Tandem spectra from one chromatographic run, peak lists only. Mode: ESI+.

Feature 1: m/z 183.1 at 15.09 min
141.8 24
162.5 100
164.9 9
171.3 37

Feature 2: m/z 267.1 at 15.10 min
81.0 14
136.1 25
155.9 35
158.1 5
168.1 12
185.0 6
186.4 12
194.2 24
212.3 8
222.0 8
223.1 54
224.0 47
226.0 19
227.0 22
246.9 33
249.3 10
250.1 100
251.3 19
253.4 11

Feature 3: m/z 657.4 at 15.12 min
267.1 100
354.1 11
405.5 9
413.2 41
465.4 4
599.7 5
613.2 25
616.3 26
621.1 8
625.7 16
629.5 11
657.5 14

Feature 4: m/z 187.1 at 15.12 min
101.0 14
110.9 100
124.9 6
128.9 42
143.0 5
146.0 13
169.0 29
187.2 4

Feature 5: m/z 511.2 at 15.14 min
267.2 76
268.2 100
390.5 5
418.1 6
465.9 6
469.6 8
477.2 5
488.5 8
493.8 12
503.6 6

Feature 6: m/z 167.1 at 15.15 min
125.9 100
137.0 20
139.0 7
149.0 5
167.0 18

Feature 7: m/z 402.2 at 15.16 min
187.2 8
195.1 5
197.9 14
199.1 11
205.2 6
237.1 11
285.2 35
303.3 24
304.2 6
313.2 19
331.3 50
341.2 8
349.1 100
356.0 4
361.0 5
362.3 13
366.8 34
384.0 18
384.8 21
385.3 5
386.1 6
393.7 10

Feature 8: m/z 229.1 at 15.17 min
110.9 20
138.0 6
143.0 34
150.9 5
155.1 5
179.1 9
183.1 15
186.8 15
188.0 17
211.0 100
229.1 27

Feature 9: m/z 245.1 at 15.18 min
187.0 22
188.2 23
189.1 54
211.0 5
225.9 9
229.1 100
230.1 11

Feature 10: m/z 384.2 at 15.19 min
132.9 8
165.1 24
180.9 14
196.9 6
204.8 6
215.4 7
221.2 8
229.2 9
243.3 25
267.1 6
271.1 8
291.2 11
297.1 17
310.8 70
313.3 27
320.9 32
323.3 10
324.1 10
328.1 13
330.4 9
331.0 21
338.3 26
339.3 15
340.8 12
348.5 40
349.3 23
356.3 13
360.5 6
366.1 100
366.7 26
375.3 24

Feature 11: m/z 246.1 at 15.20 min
187.0 46
188.1 100
205.0 6
228.2 11
229.0 8

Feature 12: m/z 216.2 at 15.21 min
133.8 5
146.2 8
147.8 4
150.0 5
157.1 6
159.8 5
170.1 10
174.8 50
181.3 9
188.2 4
193.1 7
195.4 11
198.0 100
199.1 24
216.0 51

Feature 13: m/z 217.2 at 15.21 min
72.0 7
73.0 18
92.7 3
108.0 4
119.1 3
126.0 5
127.1 45
128.9 10
130.2 3
131.2 8
133.2 12
144.9 6
155.2 5
157.1 17
158.9 4
160.2 7
161.1 10
170.9 29
171.9 15
172.7 18
175.0 10
176.0 62
182.0 21
183.2 14
185.0 3
187.0 8
188.1 7
189.3 16
196.3 27
199.2 61
199.9 6
208.4 14
217.0 100

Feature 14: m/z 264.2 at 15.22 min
97.0 7
101.1 13
163.9 5
171.0 8
182.0 17
206.0 17
207.8 21
212.9 9
217.9 42
219.2 15
222.1 6
222.9 53
229.0 4
246.2 45
247.1 100
264.1 42

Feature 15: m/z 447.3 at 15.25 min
213.2 3
218.9 1
231.2 4
267.2 3
271.1 4
273.2 1
275.3 2
277.1 1
303.4 5
313.3 8
329.4 2
331.1 6
333.4 5
352.8 2
357.2 3
361.0 2
365.3 6
368.1 6
386.4 1
389.3 11
393.3 4
403.9 2
405.4 2
406.1 5
415.2 2
429.2 7
438.3 3
447.3 100

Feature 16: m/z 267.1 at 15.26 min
95.0 9
106.9 7
147.3 5
155.0 4
160.8 4
161.4 5
167.2 5
169.3 7
175.1 14
178.0 38
183.9 14
185.2 43
197.2 10
199.2 15
207.2 37
209.1 7
211.1 19
213.1 14
221.3 23
224.1 13
225.1 50
225.9 45
231.1 16
235.3 6
238.3 11
239.1 6
240.3 12
249.2 100
258.1 7
267.2 46

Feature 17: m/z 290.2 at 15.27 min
135.2 7
142.8 7
167.2 37
213.1 7
215.1 7
227.2 16
231.1 16
237.2 19
245.1 32
246.0 70
249.0 11
250.0 20
254.9 11
262.9 5
273.1 100
274.3 6

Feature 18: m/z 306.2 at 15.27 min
145.0 14
216.7 17
245.1 6
270.0 5
288.6 65
289.1 100
297.2 9
306.2 5

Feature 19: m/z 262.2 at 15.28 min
217.0 11
245.1 11
246.0 100

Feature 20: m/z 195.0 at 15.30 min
89.0 5
133.0 4
135.0 18
149.0 5
153.0 7
153.9 100
174.5 5
176.0 4
177.1 13

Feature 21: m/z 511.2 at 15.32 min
267.0 100
268.1 73
269.1 79
490.9 9
495.0 19

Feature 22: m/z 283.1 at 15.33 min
95.0 10
108.9 13
127.2 5
134.0 100
135.1 25
137.2 13
138.1 8
138.9 7
149.0 22
151.0 7
156.1 5
160.9 7
170.2 10
181.1 5
183.4 16
184.9 12
187.0 10
199.0 9
207.3 15
210.2 38
211.1 86
212.0 27
221.3 5
225.1 6
238.3 7
239.2 8
239.9 10
241.1 14
241.9 18
247.1 29
252.3 6
253.0 5
265.2 100
266.3 28
274.2 11
283.3 44

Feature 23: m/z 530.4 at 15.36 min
159.2 12
207.0 5
263.4 5
320.9 6
328.3 6
339.2 7
461.2 8
462.3 21
467.2 4
484.0 13
494.6 4
502.2 5
512.5 25
513.1 100

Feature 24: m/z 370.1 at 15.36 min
148.7 12
189.0 8
194.2 20
196.9 19
207.4 5
209.1 6
243.2 18
247.2 15
259.5 33
278.1 16
280.9 5
303.2 14
303.8 9
311.2 9
316.3 9
317.4 42
323.9 5
324.7 50
325.2 9
327.2 43
329.0 23
334.0 12
335.1 34
350.5 9
351.0 21
351.8 100
353.1 37
360.7 11
370.4 12

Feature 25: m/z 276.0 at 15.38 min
141.3 5
165.0 9
198.4 5
199.9 5
213.0 6
219.2 7
229.1 27
230.8 20
233.7 10
235.0 100
245.1 46
246.9 12
258.1 5
259.0 13
276.0 13

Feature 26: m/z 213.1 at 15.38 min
118.9 27
153.0 8
163.2 5
166.8 100
170.9 11
171.8 10
177.3 15
181.0 4
195.1 79
196.1 6
213.1 31

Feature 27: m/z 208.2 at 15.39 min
134.0 6
136.1 100
149.0 10
162.0 7
164.2 11
166.7 61
180.2 44
185.1 6
187.6 11
190.1 5
191.0 25
208.0 14

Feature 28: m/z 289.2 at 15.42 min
90.9 5
97.0 4
100.0 6
107.1 5
124.9 6
131.9 11
134.7 7
145.0 19
147.0 7
159.2 9
171.3 12
179.3 28
183.0 5
189.3 12
194.9 20
201.0 21
207.1 4
211.2 9
215.2 35
221.0 49
229.2 38
231.3 18
235.2 7
244.8 9
247.9 52
253.0 45
258.1 5
261.2 14
262.5 8
265.6 6
271.0 100
272.2 8
274.2 8
279.5 10
288.9 20
289.4 10

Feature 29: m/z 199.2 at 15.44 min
83.0 7
95.8 5
96.9 5
98.0 7
101.1 5
109.0 4
111.1 6
157.1 5
157.9 100
181.1 23
199.3 63

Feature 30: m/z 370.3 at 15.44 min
129.0 34
146.9 48
166.9 5
233.1 18
240.8 19
258.9 100
264.1 5
279.4 5
282.3 5
300.3 13
311.2 5
318.1 60
325.3 6
334.7 17
336.1 7
341.4 6
342.3 5
344.4 5
353.1 40
353.6 6

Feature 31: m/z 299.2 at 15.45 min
131.0 5
169.1 6
171.0 5
183.2 4
197.3 4
199.1 14
203.0 10
213.3 5
223.2 6
227.1 8
229.5 7
236.9 6
239.1 16
253.1 20
257.0 7
263.1 18
264.0 6
276.0 10
281.1 100
299.3 8

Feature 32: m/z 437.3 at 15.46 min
311.2 5
322.3 6
323.1 5
327.0 6
329.1 11
358.2 12
367.0 5
370.0 4
375.1 5
382.9 8
387.3 8
391.1 27
392.0 100
395.5 5
419.2 6
420.0 13
425.2 10
437.2 6

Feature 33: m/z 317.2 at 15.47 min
120.9 4
144.9 5
162.2 7
167.2 14
170.3 4
198.4 7
200.0 9
203.2 5
212.1 8
213.2 8
215.4 11
234.1 14
236.2 9
240.0 4
247.2 13
253.7 15
254.2 5
255.2 13
258.2 7
264.2 5
271.9 10
272.6 13
277.1 18
279.6 6
282.3 14
283.0 5
284.8 8
300.2 100
300.9 18

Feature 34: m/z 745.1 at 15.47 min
526.6 17
686.5 83
726.7 100

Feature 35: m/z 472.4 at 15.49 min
199.4 80
264.2 26
308.9 6
313.2 13
334.1 7
356.8 7
367.2 40
370.3 26
395.0 18
408.3 16
415.3 51
419.0 30
426.0 54
426.5 20
427.1 94
431.3 22
436.7 24
454.3 5
455.3 100
472.6 19

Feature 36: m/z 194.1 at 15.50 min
57.8 5
134.9 22
151.9 6
152.8 100
171.0 4
173.3 4
176.0 6
194.0 17

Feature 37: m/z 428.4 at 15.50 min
130.0 6
229.0 6
237.0 14
269.3 88
270.2 100
287.2 35
288.2 49
303.1 6
319.0 6
347.1 6
349.2 20
365.2 18
367.0 17
370.7 51
382.3 17
383.4 5
386.9 6
388.0 6
389.5 26
393.2 24
400.8 11
410.3 21
411.4 53
419.0 39
420.2 26
428.0 9

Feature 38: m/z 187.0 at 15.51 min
81.0 4
87.8 13
97.0 5
100.9 9
110.9 100
114.8 25
124.8 20
128.8 39
130.0 13
142.9 27
144.1 5
145.0 13
145.8 65
157.1 6
159.1 10
169.0 56
175.1 8
187.1 20

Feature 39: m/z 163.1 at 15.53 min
63.0 2
72.9 5
89.0 8
91.0 14
106.8 36
121.0 16
121.9 55
133.1 13
135.0 8
138.9 9
139.8 9
142.2 16
145.0 16
151.0 3
152.0 4
163.0 100

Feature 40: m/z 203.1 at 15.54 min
104.8 9
116.0 5
124.9 4
141.0 4
143.3 17
159.0 12
161.0 24
171.1 13
173.1 7
175.2 39
181.5 6
182.2 13
185.0 100
186.0 6
194.2 13
203.2 61

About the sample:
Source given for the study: sea water
MS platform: TSQ Vantage (Thermo Scientific)
Method: reverse phase LC, TSQ Vantage SRM, ESI
Material: surface seawater
Setting: coastal bay, surface water
Title: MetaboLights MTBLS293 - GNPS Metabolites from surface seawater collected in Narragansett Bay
